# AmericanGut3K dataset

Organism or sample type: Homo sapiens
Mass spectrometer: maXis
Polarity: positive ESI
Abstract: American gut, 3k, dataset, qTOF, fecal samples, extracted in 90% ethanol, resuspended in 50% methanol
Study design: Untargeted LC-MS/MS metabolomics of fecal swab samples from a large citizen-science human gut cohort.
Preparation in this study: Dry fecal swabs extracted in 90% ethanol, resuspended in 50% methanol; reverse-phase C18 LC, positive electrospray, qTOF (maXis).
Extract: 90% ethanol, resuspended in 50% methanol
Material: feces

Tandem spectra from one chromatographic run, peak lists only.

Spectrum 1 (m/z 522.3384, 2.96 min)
ms2:
- [87.0435, 2]
- [89.0591, 32]
- [133.0849, 36]
- [134.0882, 3]
- [177.1112, 21]
- [221.1370, 8]
- [265.1635, 4]
- [309.1898, 4]
- [415.2539, 2]
- [459.2809, 3]
- [503.3065, 100]
- [504.3087, 23]
- [505.3106, 5]
- [520.3332, 94]
- [522.3395, 5]

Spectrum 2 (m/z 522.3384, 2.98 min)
ms2:
- [87.0434, 2]
- [89.0592, 32]
- [133.0852, 36]
- [134.0890, 2]
- [177.1114, 20]
- [221.1374, 8]
- [265.1634, 4]
- [309.1907, 3]
- [459.2814, 3]
- [503.3061, 100]
- [504.3096, 24]
- [505.3104, 5]
- [520.3327, 95]
- [522.3371, 4]

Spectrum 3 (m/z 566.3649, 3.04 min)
ms2:
- [87.0434, 3]
- [89.0591, 34]
- [90.0628, 2]
- [131.0692, 2]
- [133.0852, 35]
- [134.0880, 3]
- [177.1116, 14]
- [221.1375, 5]
- [265.1632, 2]
- [547.3325, 69]
- [548.3358, 15]
- [549.3386, 4]
- [564.3591, 100]
- [566.3657, 6]

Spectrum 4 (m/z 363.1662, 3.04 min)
ms2:
- [115.0477, 4]
- [143.0803, 100]
- [144.0838, 10]
- [150.0916, 11]
- [178.0891, 2]
- [221.0919, 11]

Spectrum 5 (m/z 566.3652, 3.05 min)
ms2:
- [87.0436, 3]
- [89.0591, 32]
- [133.0852, 33]
- [160.0423, 3]
- [173.0553, 2]
- [177.1114, 16]
- [221.1381, 4]
- [265.1649, 3]
- [350.1154, 3]
- [394.1057, 2]
- [547.3320, 66]
- [548.3364, 16]
- [549.3405, 3]
- [564.3589, 100]
- [566.3651, 6]

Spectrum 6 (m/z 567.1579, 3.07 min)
ms2:
- [89.0589, 32]
- [128.0516, 6]
- [132.0430, 7]
- [133.0853, 32]
- [160.0418, 23]
- [173.0540, 24]
- [174.0576, 12]
- [177.1117, 18]
- [218.0911, 5]
- [221.1360, 5]
- [304.1075, 4]
- [333.0894, 12]
- [350.1156, 36]
- [351.1169, 6]
- [394.1059, 18]
- [395.1079, 4]
- [522.1669, 9]
- [547.3316, 62]
- [548.3353, 23]
- [549.3374, 4]
- [564.3584, 100]
- [565.3630, 31]

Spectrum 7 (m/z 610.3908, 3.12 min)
ms2:
- [87.0434, 3]
- [89.0589, 27]
- [90.0630, 2]
- [133.0850, 24]
- [134.0890, 2]
- [177.1116, 12]
- [221.1381, 4]
- [591.3589, 44]
- [592.3622, 13]
- [593.3663, 3]
- [608.3854, 100]
- [610.3911, 8]

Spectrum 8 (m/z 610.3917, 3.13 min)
ms2:
- [87.0437, 3]
- [89.0589, 25]
- [131.0704, 2]
- [133.0852, 26]
- [134.0886, 2]
- [177.1112, 11]
- [221.1363, 3]
- [591.3596, 46]
- [592.3622, 12]
- [593.3646, 3]
- [608.3854, 100]
- [610.3905, 7]

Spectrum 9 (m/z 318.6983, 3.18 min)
ms2:
- [80.0548, 12]
- [87.0436, 3]
- [89.0586, 88]
- [90.0606, 5]
- [102.0668, 25]
- [111.0711, 8]
- [115.0742, 3]
- [117.0898, 3]
- [124.0803, 16]
- [133.0848, 100]
- [134.0893, 5]
- [146.0939, 12]
- [150.0901, 4]
- [155.0984, 27]
- [177.1102, 39]
- [178.1155, 3]
- [196.0939, 5]
- [199.1243, 5]
- [221.1374, 8]
- [241.1001, 4]
- [283.1055, 8]
- [301.1171, 6]

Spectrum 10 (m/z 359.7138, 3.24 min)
ms2:
- [87.0427, 7]
- [89.0599, 100]
- [133.0853, 74]
- [144.0773, 49]
- [166.0889, 62]
- [177.1134, 34]
- [188.1029, 49]
- [189.0454, 13]
- [196.0845, 7]
- [210.1153, 32]
- [217.1030, 8]
- [221.1413, 12]
- [232.1321, 8]
- [233.0701, 10]
- [251.0794, 13]
- [253.0723, 9]
- [277.0937, 8]
- [315.1608, 8]
- [337.1713, 15]
- [340.7152, 10]
- [351.2007, 38]
- [351.7008, 18]

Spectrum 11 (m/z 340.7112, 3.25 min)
ms2:
- [80.0541, 17]
- [87.0402, 2]
- [89.0584, 77]
- [90.0627, 11]
- [102.0668, 28]
- [124.0791, 25]
- [133.0851, 100]
- [134.0867, 5]
- [142.0933, 3]
- [146.0932, 8]
- [155.0987, 18]
- [164.1006, 4]
- [168.1067, 6]
- [175.0944, 5]
- [177.1126, 30]
- [178.1136, 8]
- [199.1224, 3]
- [221.1374, 12]
- [243.1534, 4]
- [265.1706, 3]
- [283.1695, 3]
- [325.1151, 4]

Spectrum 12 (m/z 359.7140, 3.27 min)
ms2:
- [87.0132, 15]
- [89.0571, 97]
- [90.0634, 14]
- [103.0385, 30]
- [133.0850, 77]
- [143.0821, 15]
- [144.0750, 100]
- [163.0961, 21]
- [166.0902, 38]
- [173.0846, 16]
- [177.1142, 33]
- [188.1001, 58]
- [210.1173, 34]
- [232.1221, 18]
- [249.1172, 21]
- [251.0822, 35]
- [254.1435, 20]
- [284.1875, 17]
- [317.0800, 14]
- [340.2070, 15]
- [340.7209, 17]
- [351.1981, 47]

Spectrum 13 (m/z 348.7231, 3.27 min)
ms2:
- [80.0533, 20]
- [87.0426, 7]
- [89.0590, 100]
- [90.0618, 5]
- [102.0684, 8]
- [103.0364, 12]
- [124.0801, 13]
- [133.0851, 85]
- [144.0796, 13]
- [155.1013, 47]
- [159.1043, 5]
- [166.0892, 8]
- [177.1132, 63]
- [188.1019, 7]
- [190.1201, 7]
- [199.1269, 31]
- [221.1401, 24]
- [222.1417, 5]
- [243.1478, 6]
- [278.1187, 5]
- [340.2063, 11]
- [340.6983, 9]

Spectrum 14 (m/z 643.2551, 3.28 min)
ms2:
- [99.0926, 18]
- [106.0637, 57]
- [115.0865, 18]
- [132.0416, 15]
- [174.0574, 17]
- [175.0817, 13]
- [191.0825, 18]
- [248.1359, 21]
- [276.1318, 39]
- [281.0894, 16]
- [307.1135, 19]
- [324.1206, 16]
- [457.1843, 21]
- [483.1720, 15]
- [513.1697, 15]
- [571.2896, 22]
- [581.2431, 20]
- [595.5825, 14]
- [599.2680, 40]
- [600.2613, 21]
- [640.2292, 13]
- [641.3010, 100]

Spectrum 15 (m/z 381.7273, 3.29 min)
ms2:
- [89.0589, 100]
- [102.0679, 9]
- [133.0844, 79]
- [144.0769, 41]
- [152.0702, 8]
- [165.0634, 10]
- [166.0902, 51]
- [177.1114, 45]
- [184.0411, 8]
- [188.1033, 48]
- [210.1153, 41]
- [221.1364, 9]
- [232.1315, 17]
- [254.1470, 7]
- [265.1619, 7]
- [276.1562, 7]
- [321.1247, 7]
- [351.2020, 7]
- [362.2227, 6]
- [362.7238, 8]
- [373.2153, 61]
- [373.7128, 12]

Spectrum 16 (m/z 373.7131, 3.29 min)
ms2:
- [87.0403, 8]
- [89.0589, 100]
- [102.0672, 7]
- [103.0364, 21]
- [133.0846, 73]
- [144.0775, 73]
- [151.0660, 10]
- [166.0901, 49]
- [173.0794, 18]
- [177.1119, 54]
- [178.1157, 8]
- [188.1030, 25]
- [203.0727, 11]
- [210.1137, 25]
- [217.1091, 11]
- [221.1374, 11]
- [251.0831, 7]
- [253.0774, 25]
- [265.1658, 13]
- [283.1676, 11]
- [372.1360, 11]
- [373.7086, 11]

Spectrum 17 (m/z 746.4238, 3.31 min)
ms2:
- [89.0576, 3]
- [579.5078, 2]
- [725.4571, 2]
- [746.4214, 100]

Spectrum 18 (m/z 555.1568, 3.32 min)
ms2:
- [143.0799, 98]
- [165.0623, 100]
- [171.0610, 36]
- [174.0570, 27]
- [183.0425, 16]
- [199.0380, 36]
- [201.0523, 28]
- [217.0472, 22]
- [236.0686, 18]
- [254.0830, 20]
- [294.1174, 14]
- [298.0688, 43]
- [337.1118, 57]
- [350.1156, 94]
- [372.0974, 26]
- [394.1038, 13]
- [456.1131, 27]
- [457.1263, 14]
- [514.1763, 13]
- [530.1366, 63]
- [531.1410, 16]
- [553.3095, 18]

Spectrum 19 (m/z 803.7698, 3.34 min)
ms2:
- [128.0537, 8]
- [132.0435, 6]
- [143.0811, 95]
- [144.0829, 9]
- [147.0894, 4]
- [160.0423, 35]
- [174.0577, 25]
- [218.0919, 6]
- [304.1123, 7]
- [333.0880, 13]
- [334.0926, 5]
- [350.1168, 92]
- [351.1183, 18]
- [352.1163, 6]
- [377.1466, 9]
- [394.1059, 32]
- [395.1078, 9]
- [492.1891, 48]
- [493.1921, 12]
- [536.1808, 100]
- [537.1825, 26]
- [538.1807, 9]

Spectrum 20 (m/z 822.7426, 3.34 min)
ms2:
- [128.0521, 13]
- [143.0815, 94]
- [160.0403, 15]
- [165.0611, 27]
- [174.0563, 19]
- [217.0508, 23]
- [298.0724, 25]
- [350.1162, 100]
- [351.1194, 29]
- [375.0978, 13]
- [394.1045, 27]
- [415.0887, 35]
- [456.1205, 28]
- [492.1938, 61]
- [493.1978, 13]
- [511.1623, 15]
- [530.1371, 77]
- [531.1386, 17]
- [536.1819, 55]
- [537.1930, 21]
- [558.1698, 16]
- [672.2152, 52]

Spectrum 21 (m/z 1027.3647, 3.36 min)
ms2:
- [128.0524, 3]
- [143.0800, 29]
- [144.0842, 3]
- [147.0905, 3]
- [160.0425, 3]
- [174.0576, 18]
- [175.0864, 4]
- [218.0915, 8]
- [304.1099, 6]
- [307.1071, 3]
- [350.1162, 100]
- [351.1204, 19]
- [352.1158, 6]
- [394.1056, 3]
- [492.1911, 74]
- [493.1928, 17]
- [494.1957, 6]
- [536.1859, 6]
- [1027.3638, 4]

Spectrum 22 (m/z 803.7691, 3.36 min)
ms2:
- [128.0527, 13]
- [132.0423, 6]
- [143.0807, 100]
- [160.0412, 30]
- [165.0641, 9]
- [174.0585, 15]
- [218.0966, 9]
- [259.0712, 5]
- [304.1101, 5]
- [307.1080, 5]
- [333.0884, 5]
- [334.0903, 7]
- [350.1160, 81]
- [351.1190, 16]
- [377.1432, 7]
- [394.1057, 32]
- [395.1125, 10]
- [456.1117, 6]
- [492.1906, 42]
- [493.1918, 10]
- [536.1810, 84]
- [537.1855, 22]

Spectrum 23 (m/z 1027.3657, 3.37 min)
ms2:
- [128.0521, 3]
- [143.0813, 26]
- [144.0826, 3]
- [160.0406, 4]
- [174.0570, 14]
- [218.0934, 6]
- [304.1106, 6]
- [307.1116, 4]
- [350.1167, 100]
- [351.1185, 18]
- [352.1159, 6]
- [394.1074, 3]
- [492.1920, 89]
- [493.1952, 25]
- [494.1919, 8]
- [536.1796, 9]
- [537.1831, 2]
- [983.3754, 4]
- [984.3822, 2]
- [1027.3643, 5]

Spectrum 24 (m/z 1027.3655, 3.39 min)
ms2:
- [128.0517, 4]
- [143.0807, 27]
- [144.0794, 2]
- [147.0923, 2]
- [165.0659, 2]
- [174.0570, 16]
- [175.0625, 2]
- [218.0928, 3]
- [304.1119, 6]
- [350.1174, 93]
- [351.1210, 18]
- [352.1151, 7]
- [394.0996, 3]
- [492.1911, 100]
- [493.1930, 20]
- [494.1926, 5]
- [530.1418, 7]
- [536.1714, 4]
- [537.1789, 2]
- [983.3698, 5]
- [984.3784, 4]
- [1027.3634, 5]

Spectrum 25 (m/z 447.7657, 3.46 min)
ms2:
- [89.0589, 90]
- [118.0677, 11]
- [133.0847, 100]
- [144.0727, 23]
- [155.0968, 13]
- [166.0896, 21]
- [177.1116, 32]
- [178.1106, 14]
- [188.1033, 24]
- [210.1130, 14]
- [221.1390, 34]
- [229.1333, 11]
- [232.1310, 38]
- [254.1393, 11]
- [287.1762, 12]
- [425.7335, 11]
- [428.2573, 17]
- [437.2712, 19]
- [439.2600, 54]
- [440.2470, 19]
- [446.1389, 13]
- [446.1736, 22]

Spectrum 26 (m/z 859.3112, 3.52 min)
ms2:
- [128.0526, 17]
- [174.0605, 39]
- [175.0881, 31]
- [191.0851, 44]
- [248.1357, 15]
- [261.1112, 23]
- [276.1371, 23]
- [278.1349, 21]
- [304.1040, 17]
- [324.1342, 46]
- [377.1979, 16]
- [437.1666, 19]
- [438.1643, 32]
- [455.1715, 31]
- [629.2671, 21]
- [743.3377, 25]
- [744.3375, 15]
- [771.3336, 100]
- [772.3264, 43]
- [773.3367, 28]
- [815.3264, 57]
- [816.3243, 32]

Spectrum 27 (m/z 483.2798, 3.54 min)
ms2:
- [87.0417, 9]
- [89.0598, 100]
- [115.0751, 6]
- [133.0840, 73]
- [134.0872, 7]
- [144.0745, 19]
- [155.0973, 9]
- [166.0909, 29]
- [175.0975, 7]
- [177.1118, 33]
- [188.1008, 33]
- [191.0796, 7]
- [199.1241, 25]
- [210.1194, 10]
- [221.1384, 19]
- [239.1484, 9]
- [243.1506, 17]
- [254.1416, 7]
- [349.1391, 6]
- [350.1237, 6]
- [472.2930, 8]
- [481.2577, 6]

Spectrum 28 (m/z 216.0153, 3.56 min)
ms2:
- [134.0432, 2]
- [137.0164, 6]
- [148.0067, 2]
- [155.0876, 3]
- [156.9807, 3]
- [165.0108, 24]
- [166.0178, 24]
- [182.0922, 4]
- [198.1409, 2]
- [198.1841, 3]
- [200.1983, 2]
- [214.0871, 2]
- [216.0162, 100]

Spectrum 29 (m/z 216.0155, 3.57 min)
ms2:
- [88.0762, 5]
- [134.0318, 3]
- [134.0479, 3]
- [159.0466, 4]
- [159.0800, 3]
- [165.0094, 14]
- [166.0172, 41]
- [207.0874, 3]
- [216.0171, 100]

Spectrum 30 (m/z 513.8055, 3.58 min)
ms2:
- [89.0585, 82]
- [133.0854, 98]
- [136.9194, 10]
- [144.0785, 12]
- [166.0871, 34]
- [177.1101, 53]
- [188.1023, 27]
- [210.1142, 39]
- [232.1307, 23]
- [243.1518, 13]
- [254.1393, 30]
- [263.0535, 12]
- [265.1617, 13]
- [276.1566, 11]
- [298.1756, 14]
- [318.2182, 11]
- [494.3111, 26]
- [502.8088, 23]
- [505.2918, 100]
- [505.7908, 57]
- [506.2950, 21]
- [511.2645, 12]

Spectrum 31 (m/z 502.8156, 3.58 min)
ms2:
- [89.0590, 100]
- [91.0777, 7]
- [102.0658, 7]
- [131.0665, 7]
- [133.0839, 45]
- [138.0407, 7]
- [143.0739, 9]
- [144.0753, 15]
- [166.0860, 12]
- [177.1110, 42]
- [188.1035, 10]
- [199.1222, 11]
- [221.1357, 21]
- [225.2692, 6]
- [232.0002, 7]
- [232.1261, 12]
- [243.1474, 6]
- [283.1786, 14]
- [458.7936, 8]
- [478.2917, 7]
- [494.2792, 9]
- [501.2616, 22]

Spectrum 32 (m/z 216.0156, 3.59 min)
ms2:
- [86.0968, 2]
- [95.0807, 2]
- [101.0225, 2]
- [123.0793, 1]
- [126.9863, 2]
- [133.1039, 1]
- [134.0436, 2]
- [137.0152, 1]
- [138.0183, 1]
- [144.0738, 2]
- [150.9759, 1]
- [155.0779, 3]
- [165.0105, 31]
- [166.0175, 38]
- [167.0044, 1]
- [167.0225, 2]
- [198.1862, 3]
- [213.9184, 2]
- [216.0152, 100]

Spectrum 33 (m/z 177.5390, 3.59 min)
ms2:
- [93.0565, 14]
- [109.0527, 2]
- [110.0608, 2]
- [120.0425, 7]
- [121.0516, 64]
- [122.0543, 4]
- [124.0376, 10]
- [125.0399, 2]
- [136.0387, 5]
- [137.0158, 15]
- [138.0549, 31]
- [139.0616, 100]
- [140.0658, 7]
- [154.0423, 2]
- [165.0103, 44]
- [166.0185, 89]
- [167.0144, 6]
- [168.0130, 2]

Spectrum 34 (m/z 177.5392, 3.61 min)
ms2:
- [93.0569, 16]
- [94.0603, 5]
- [109.0523, 4]
- [110.0595, 5]
- [120.0435, 8]
- [121.0513, 62]
- [122.0544, 7]
- [124.0387, 5]
- [134.0460, 5]
- [136.0383, 8]
- [137.0168, 13]
- [138.0236, 3]
- [138.0541, 26]
- [139.0615, 100]
- [140.0655, 12]
- [154.0441, 2]
- [165.0115, 38]
- [166.0187, 86]
- [167.0217, 5]
- [168.0156, 3]

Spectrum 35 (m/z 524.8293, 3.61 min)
ms2:
- [80.0524, 11]
- [87.0416, 10]
- [89.0593, 100]
- [90.0624, 7]
- [91.0736, 7]
- [102.0689, 10]
- [133.0854, 59]
- [143.0843, 7]
- [144.0781, 13]
- [155.1003, 9]
- [160.0397, 9]
- [166.0908, 17]
- [177.1109, 47]
- [188.1057, 14]
- [199.1211, 14]
- [210.1160, 12]
- [221.1398, 28]
- [232.1329, 11]
- [243.1480, 6]
- [494.2700, 6]
- [516.3165, 9]
- [523.2755, 34]

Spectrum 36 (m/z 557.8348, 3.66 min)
ms2:
- [87.0434, 22]
- [89.0573, 53]
- [124.0838, 17]
- [133.0850, 78]
- [134.0845, 16]
- [143.0824, 21]
- [165.0612, 14]
- [177.1121, 38]
- [199.1236, 12]
- [201.1045, 14]
- [210.1107, 19]
- [221.1360, 50]
- [232.1224, 40]
- [265.1681, 12]
- [298.1690, 14]
- [377.0842, 13]
- [488.1040, 13]
- [538.3473, 18]
- [549.3224, 41]
- [555.2149, 14]
- [555.3576, 20]
- [557.8325, 100]

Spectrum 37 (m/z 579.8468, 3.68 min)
ms2:
- [89.0598, 36]
- [133.0843, 39]
- [149.0228, 26]
- [177.1088, 19]
- [188.1047, 15]
- [193.0480, 100]
- [194.0535, 13]
- [195.0580, 6]
- [265.1653, 6]
- [276.1620, 7]
- [277.0913, 6]
- [298.1692, 6]
- [563.2777, 18]
- [564.2767, 7]
- [568.8485, 8]
- [571.3354, 16]
- [571.8347, 10]
- [572.3338, 9]
- [576.7693, 5]
- [577.3716, 7]
- [577.8769, 7]
- [579.8475, 30]

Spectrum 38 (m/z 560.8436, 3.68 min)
ms2:
- [80.0534, 13]
- [87.0457, 18]
- [89.0593, 93]
- [102.0686, 17]
- [133.0849, 82]
- [144.0753, 9]
- [149.0233, 20]
- [155.1006, 24]
- [159.0988, 9]
- [168.1007, 9]
- [175.0948, 10]
- [177.1140, 100]
- [193.0489, 60]
- [199.1238, 48]
- [221.1367, 20]
- [237.0723, 13]
- [243.1447, 11]
- [265.1377, 9]
- [358.1525, 13]
- [359.1616, 12]
- [557.8453, 12]
- [558.3414, 13]

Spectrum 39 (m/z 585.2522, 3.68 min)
ms2:
- [89.0612, 2]
- [177.1279, 2]
- [184.0991, 2]
- [193.0492, 6]
- [271.1399, 3]
- [301.1519, 2]
- [369.1676, 2]
- [391.1997, 2]
- [419.2112, 2]
- [434.1323, 2]
- [450.0277, 2]
- [457.3552, 3]
- [470.1455, 2]
- [560.3037, 2]
- [581.8632, 3]
- [582.1510, 3]
- [582.3239, 54]
- [582.4174, 2]
- [582.8263, 44]
- [583.2501, 2]
- [583.3279, 14]
- [585.2528, 100]

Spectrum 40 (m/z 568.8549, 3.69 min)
ms2:
- [89.0591, 60]
- [90.0627, 10]
- [131.0683, 8]
- [133.0855, 100]
- [166.0886, 18]
- [177.1122, 64]
- [178.1243, 11]
- [179.1300, 7]
- [199.1256, 20]
- [208.1425, 7]
- [210.1160, 14]
- [221.1367, 20]
- [232.1321, 12]
- [243.1497, 7]
- [254.1433, 12]
- [265.1712, 10]
- [276.1538, 8]
- [349.1752, 8]
- [353.2406, 8]
- [560.3326, 12]
- [560.8398, 11]
- [567.3017, 26]

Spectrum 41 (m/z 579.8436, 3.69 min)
ms2:
- [89.0594, 67]
- [133.0823, 31]
- [149.0195, 10]
- [177.1112, 19]
- [188.1023, 13]
- [193.0488, 100]
- [210.1163, 17]
- [221.1333, 25]
- [232.1287, 19]
- [276.1530, 12]
- [298.1615, 19]
- [331.1683, 12]
- [563.2656, 52]
- [568.8680, 13]
- [569.3581, 35]
- [571.3322, 44]
- [571.8337, 20]
- [572.3380, 14]
- [572.8309, 11]
- [577.3600, 25]
- [578.3218, 10]
- [579.8440, 72]

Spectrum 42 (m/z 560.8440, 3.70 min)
ms2:
- [89.0602, 68]
- [102.0673, 24]
- [103.0374, 12]
- [117.0985, 11]
- [133.0842, 100]
- [134.0881, 14]
- [149.0213, 23]
- [155.0981, 18]
- [175.0978, 11]
- [177.1131, 72]
- [193.0505, 72]
- [199.1304, 33]
- [201.0879, 15]
- [221.1364, 32]
- [243.1442, 17]
- [283.1583, 11]
- [307.1725, 11]
- [309.1899, 16]
- [325.1209, 13]
- [358.1520, 12]
- [482.2256, 11]
- [558.8110, 13]

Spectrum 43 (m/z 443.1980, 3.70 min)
ms2:
- [118.0885, 15]
- [125.0841, 10]
- [131.0159, 27]
- [138.0912, 11]
- [160.0470, 11]
- [165.0026, 13]
- [182.0284, 26]
- [187.1084, 10]
- [192.0634, 9]
- [225.1235, 13]
- [239.1495, 10]
- [258.1578, 10]
- [259.1444, 24]
- [330.6910, 100]
- [331.1944, 33]
- [368.6718, 16]
- [370.2263, 10]
- [412.2165, 16]
- [412.6864, 11]
- [413.2295, 22]
- [425.6788, 9]
- [441.1975, 10]

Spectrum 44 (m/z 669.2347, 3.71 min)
ms2:
- [128.0512, 9]
- [132.0443, 10]
- [143.0816, 36]
- [157.0791, 10]
- [160.0453, 9]
- [174.0577, 26]
- [191.0827, 11]
- [265.0956, 20]
- [333.0928, 25]
- [368.1233, 14]
- [435.1642, 8]
- [483.1707, 60]
- [484.1730, 18]
- [509.1516, 8]
- [527.1602, 46]
- [528.1616, 15]
- [625.2480, 14]
- [626.2409, 11]
- [651.2213, 9]
- [666.3262, 27]
- [667.3381, 12]
- [669.2342, 100]

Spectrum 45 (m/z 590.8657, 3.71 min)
ms2:
- [89.0593, 100]
- [90.0639, 12]
- [131.0717, 18]
- [133.0848, 77]
- [134.0880, 26]
- [144.0762, 22]
- [166.0883, 12]
- [177.0921, 11]
- [177.1125, 65]
- [188.1013, 12]
- [210.1181, 30]
- [221.1357, 12]
- [232.1280, 15]
- [243.1496, 12]
- [254.1413, 21]
- [265.1710, 11]
- [276.1492, 23]
- [298.1773, 12]
- [406.7781, 11]
- [567.2946, 12]
- [582.3512, 16]
- [589.3126, 84]

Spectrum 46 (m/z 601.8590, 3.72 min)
ms2:
- [89.0599, 58]
- [133.0858, 51]
- [160.0477, 19]
- [168.1126, 17]
- [177.1141, 52]
- [187.9964, 14]
- [188.1043, 23]
- [221.1409, 29]
- [254.1430, 23]
- [265.1773, 16]
- [276.1541, 19]
- [373.2299, 14]
- [419.1694, 15]
- [508.1426, 20]
- [567.2104, 17]
- [583.3742, 19]
- [593.3453, 81]
- [593.8421, 31]
- [599.2374, 22]
- [599.3842, 21]
- [599.8764, 31]
- [601.8616, 100]

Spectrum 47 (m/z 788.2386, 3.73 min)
ms2:
- [133.0855, 10]
- [140.0143, 14]
- [143.0798, 40]
- [160.0432, 35]
- [166.0301, 11]
- [182.0296, 20]
- [208.0414, 76]
- [225.0672, 27]
- [234.0880, 16]
- [254.0555, 12]
- [271.0764, 100]
- [333.0879, 25]
- [427.1114, 11]
- [445.1168, 19]
- [487.1310, 43]
- [488.1305, 15]
- [498.1877, 10]
- [629.2020, 43]
- [630.1982, 21]
- [646.1561, 18]
- [647.1704, 17]
- [788.2339, 73]

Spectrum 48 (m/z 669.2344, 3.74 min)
ms2:
- [128.0520, 24]
- [132.0457, 16]
- [133.0308, 18]
- [143.0814, 44]
- [174.0578, 60]
- [189.0649, 13]
- [237.1052, 33]
- [265.0984, 79]
- [266.0981, 15]
- [274.1128, 26]
- [307.1053, 17]
- [333.0882, 47]
- [356.1591, 12]
- [368.1226, 18]
- [437.1632, 21]
- [483.1689, 100]
- [484.1621, 25]
- [509.1485, 21]
- [527.1597, 54]
- [528.1694, 17]
- [625.2475, 31]
- [669.2350, 64]

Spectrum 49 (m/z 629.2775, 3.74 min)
ms2:
- [177.0942, 3]
- [185.0923, 3]
- [196.0551, 3]
- [243.1624, 3]
- [271.0729, 3]
- [288.0198, 3]
- [330.6928, 3]
- [353.0481, 3]
- [427.1192, 3]
- [464.2524, 5]
- [465.3069, 3]
- [504.2173, 3]
- [507.2189, 5]
- [584.1310, 3]
- [598.4453, 3]
- [609.2889, 3]
- [614.3292, 3]
- [625.8818, 4]
- [626.3506, 73]
- [626.8538, 40]
- [627.3497, 16]
- [629.2786, 100]

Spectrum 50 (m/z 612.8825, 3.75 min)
ms2:
- [80.0520, 14]
- [89.0602, 77]
- [107.0733, 10]
- [117.0896, 16]
- [131.0689, 10]
- [133.0849, 100]
- [134.0930, 11]
- [144.0766, 13]
- [161.1295, 11]
- [174.0577, 13]
- [175.0957, 18]
- [177.1122, 57]
- [189.0398, 10]
- [210.1115, 20]
- [219.1190, 10]
- [276.1538, 11]
- [409.1921, 12]
- [564.6342, 11]
- [604.8712, 12]
- [611.1647, 17]
- [611.3243, 44]
- [612.8765, 13]

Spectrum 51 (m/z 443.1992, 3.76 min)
ms2:
- [124.0787, 25]
- [125.0839, 10]
- [126.0885, 9]
- [133.0844, 11]
- [165.0053, 21]
- [166.0855, 11]
- [182.0301, 45]
- [184.0238, 12]
- [245.1302, 20]
- [259.1418, 10]
- [268.1508, 18]
- [321.6821, 10]
- [330.6917, 100]
- [331.1934, 54]
- [331.6967, 14]
- [368.1608, 10]
- [368.6718, 17]
- [369.1686, 8]
- [412.2179, 23]
- [412.7010, 14]
- [413.2245, 8]
- [443.1988, 29]

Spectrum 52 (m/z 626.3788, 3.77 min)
ms2:
- [89.0596, 11]
- [133.0873, 20]
- [149.0229, 5]
- [177.1113, 11]
- [193.0489, 11]
- [221.1355, 5]
- [243.1507, 4]
- [245.9386, 3]
- [269.9341, 3]
- [285.9546, 3]
- [456.9855, 5]
- [541.0044, 5]
- [559.0223, 4]
- [608.3016, 3]
- [615.3629, 3]
- [615.8630, 4]
- [622.0274, 5]
- [623.0316, 100]
- [623.8742, 10]
- [624.0370, 24]
- [624.3189, 7]
- [624.3718, 7]

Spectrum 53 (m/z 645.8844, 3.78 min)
ms2:
- [89.0585, 24]
- [133.0854, 43]
- [177.1104, 20]
- [188.1019, 6]
- [221.1401, 12]
- [232.1287, 10]
- [254.1418, 10]
- [298.1752, 9]
- [305.1561, 7]
- [321.6797, 6]
- [457.1751, 7]
- [626.2571, 7]
- [634.8972, 35]
- [635.3828, 7]
- [635.8963, 7]
- [637.3740, 20]
- [637.8715, 18]
- [643.4062, 28]
- [643.9234, 17]
- [644.0024, 16]
- [644.3254, 6]
- [645.8868, 100]

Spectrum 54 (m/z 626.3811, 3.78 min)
ms2:
- [89.0593, 14]
- [133.0844, 22]
- [155.0988, 7]
- [177.1096, 13]
- [193.0479, 6]
- [221.1374, 9]
- [247.9350, 4]
- [265.1637, 5]
- [289.9445, 5]
- [291.9380, 6]
- [331.9568, 5]
- [393.9710, 4]
- [477.9946, 5]
- [540.0103, 5]
- [541.0179, 4]
- [558.0168, 4]
- [622.0266, 6]
- [623.0329, 100]
- [623.3011, 4]
- [623.8760, 5]
- [624.0350, 31]
- [624.3704, 4]

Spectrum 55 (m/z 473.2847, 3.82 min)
ms2:
- [89.0626, 4]
- [161.1102, 5]
- [166.0840, 7]
- [179.0916, 4]
- [180.1014, 5]
- [193.0964, 6]
- [194.1032, 3]
- [207.1128, 43]
- [208.1134, 4]
- [247.1256, 5]
- [279.0962, 6]
- [287.1764, 5]
- [288.1818, 5]
- [329.1811, 8]
- [330.1913, 21]
- [331.1984, 12]
- [347.1937, 15]
- [348.2039, 100]
- [349.2099, 21]
- [350.2045, 3]
- [454.2682, 12]
- [473.2827, 46]

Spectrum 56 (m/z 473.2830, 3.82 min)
ms2:
- [148.0715, 4]
- [161.1088, 5]
- [166.0844, 5]
- [179.0922, 5]
- [180.0997, 5]
- [192.0872, 3]
- [205.1013, 5]
- [207.1114, 41]
- [208.1136, 5]
- [279.0946, 8]
- [301.1494, 4]
- [313.1943, 6]
- [329.1874, 9]
- [330.1905, 22]
- [331.1980, 17]
- [332.2000, 5]
- [347.1995, 17]
- [348.2043, 100]
- [349.2077, 24]
- [350.2132, 4]
- [454.2705, 7]
- [473.2847, 61]

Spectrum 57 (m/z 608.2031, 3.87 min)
ms2:
- [89.0609, 10]
- [143.0811, 94]
- [160.0423, 62]
- [180.1008, 18]
- [201.0630, 13]
- [259.0729, 9]
- [303.1715, 29]
- [306.1810, 9]
- [315.1316, 20]
- [333.0887, 30]
- [376.0913, 11]
- [449.1687, 12]
- [450.1762, 12]
- [463.2365, 14]
- [466.1298, 100]
- [467.1303, 25]
- [469.1388, 10]
- [482.2311, 14]
- [518.1746, 18]
- [605.3151, 12]
- [606.3197, 13]
- [608.2037, 90]

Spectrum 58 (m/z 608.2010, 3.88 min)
ms2:
- [132.0445, 39]
- [143.0806, 100]
- [160.0400, 70]
- [180.1000, 29]
- [214.1148, 14]
- [236.0916, 14]
- [287.0831, 13]
- [300.1370, 12]
- [303.1725, 33]
- [333.0880, 33]
- [358.1687, 16]
- [376.0906, 17]
- [449.1773, 13]
- [464.2139, 44]
- [465.2210, 20]
- [466.1310, 49]
- [479.9005, 14]
- [516.6970, 14]
- [587.2882, 41]
- [605.2946, 40]
- [606.3245, 14]
- [608.2026, 69]

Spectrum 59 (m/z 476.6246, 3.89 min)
ms2:
- [89.0582, 55]
- [102.0672, 48]
- [124.0787, 49]
- [133.0834, 69]
- [145.0155, 8]
- [146.0916, 8]
- [152.0695, 11]
- [155.1015, 22]
- [168.1074, 14]
- [177.1127, 100]
- [190.1234, 8]
- [199.1255, 18]
- [220.9657, 8]
- [221.1308, 21]
- [276.1511, 8]
- [331.2019, 13]
- [348.2023, 9]
- [442.1866, 9]
- [453.6718, 8]
- [457.7421, 9]
- [473.2876, 12]
- [474.2991, 33]

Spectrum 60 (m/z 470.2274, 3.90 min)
ms2:
- [89.0583, 11]
- [124.0788, 12]
- [125.0760, 6]
- [133.0839, 20]
- [166.0511, 7]
- [179.0946, 7]
- [199.1279, 9]
- [207.1115, 37]
- [279.1062, 7]
- [301.1554, 8]
- [324.1439, 9]
- [330.1855, 14]
- [345.1443, 100]
- [346.1031, 6]
- [346.1460, 37]
- [347.1503, 9]
- [347.1993, 12]
- [348.2024, 74]
- [349.2099, 12]
- [454.2647, 6]
- [468.2113, 9]
- [470.2297, 50]
